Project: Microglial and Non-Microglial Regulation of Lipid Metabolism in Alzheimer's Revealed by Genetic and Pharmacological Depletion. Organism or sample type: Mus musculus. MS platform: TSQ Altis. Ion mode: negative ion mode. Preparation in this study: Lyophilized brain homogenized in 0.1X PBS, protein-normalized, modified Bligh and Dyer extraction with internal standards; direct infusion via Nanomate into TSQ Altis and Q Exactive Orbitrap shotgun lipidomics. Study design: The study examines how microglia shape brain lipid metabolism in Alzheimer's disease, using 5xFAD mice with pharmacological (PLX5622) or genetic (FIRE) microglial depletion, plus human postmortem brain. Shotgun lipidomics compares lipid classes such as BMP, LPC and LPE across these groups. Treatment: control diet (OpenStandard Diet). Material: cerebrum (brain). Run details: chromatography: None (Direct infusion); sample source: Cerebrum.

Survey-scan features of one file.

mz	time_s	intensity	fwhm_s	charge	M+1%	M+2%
718.7	50	7.5e4	9	-	-	-
756.8	50	6.5e4	14	-	-	-
943.3	50	5.9e4	6	-	-	-
731.0	50	5.9e4	14	-	-	-
866.9	50	5.8e4	4	-	-	-
861.7	50	5.0e4	6	-	-	-
980.0	50	4.5e4	14	-	-	-
957.3	50	4.2e4	6	-	-	-
983.2	50	3.7e4	11	-	-	-
783.5	51	7.9e4	15	-	-	-
793.4	51	7.4e4	39	-	-	-
660.4	51	7.4e4	10	-	-	-
814.0	51	7.0e4	4	-	-	-
623.3	51	6.9e4	10	-	-	-
817.5	51	6.8e4	7	-	-	-
940.4	51	5.7e4	12	-	-	-
634.4	51	5.7e4	6	-	-	-
803.9	51	5.6e4	17	-	-	-
959.9	51	3.5e4	9	-	-	-
742.7	51	7.3e4	5	-	-	-
758.4	51	6.5e4	8	-	-	-
863.3	51	5.9e4	10	-	-	-
890.2	51	5.8e4	8	-	-	-
850.7	51	5.8e4	6	-	-	-
856.7	51	5.4e4	9	-	-	-
855.0	51	4.9e4	8	-	-	-
729.5	52	8.3e4	15	-	-	-
644.0	52	7.4e4	18	-	-	-
647.7	52	6.4e4	7	-	-	-
985.4	52	6.0e4	3	-	-	-
662.4	52	6.0e4	10	-	-	-
808.0	52	5.9e4	5	-	-	-
668.6	52	5.1e4	6	-	-	-
763.1	53	1.0e5	9	-	-	-
737.4	53	1.0e5	6	-	-	-
701.0	53	9.1e4	14	-	-	-
641.3	53	5.6e4	6	-	-	-
914.2	53	5.1e4	15	-	-	-
724.9	54	7.6e4	23	-	-	-
701.7	54	7.4e4	4	-	-	-
797.2	54	7.4e4	6	-	-	-
859.0	54	7.3e4	10	-	-	-
968.3	54	5.8e4	11	-	-	-
897.5	54	5.7e4	8	-	-	-
924.2	54	5.5e4	18	-	-	-
982.2	54	3.8e4	10	-	-	-
978.0	54	3.6e4	8	-	-	-
735.4	55	6.8e4	2	-	-	-
933.9	55	6.6e4	6	-	-	-
965.0	55	5.7e4	5	-	-	-
933.0	55	4.8e4	7	-	-	-
864.2	55	4.7e4	6	-	-	-
984.1	55	3.8e4	5	-	-	-
721.7	55	7.0e4	6	-	-	-
881.0	55	6.3e4	22	-	-	-
942.4	55	4.8e4	12	-	-	-
685.8	55	4.6e4	8	-	-	-
828.9	55	3.3e4	5	-	-	-
782.6	56	7.0e4	5	-	-	-
666.0	56	6.8e4	10	-	-	-
799.8	56	5.4e4	6	-	-	-
757.2	57	6.0e4	9	-	-	-
916.4	57	6.0e4	5	-	-	-
880.1	57	4.6e4	17	-	-	-
626.6	58	1.1e5	4	-	-	-
975.3	58	4.3e4	29	-	-	-
787.2	59	6.8e4	32	-	-	-
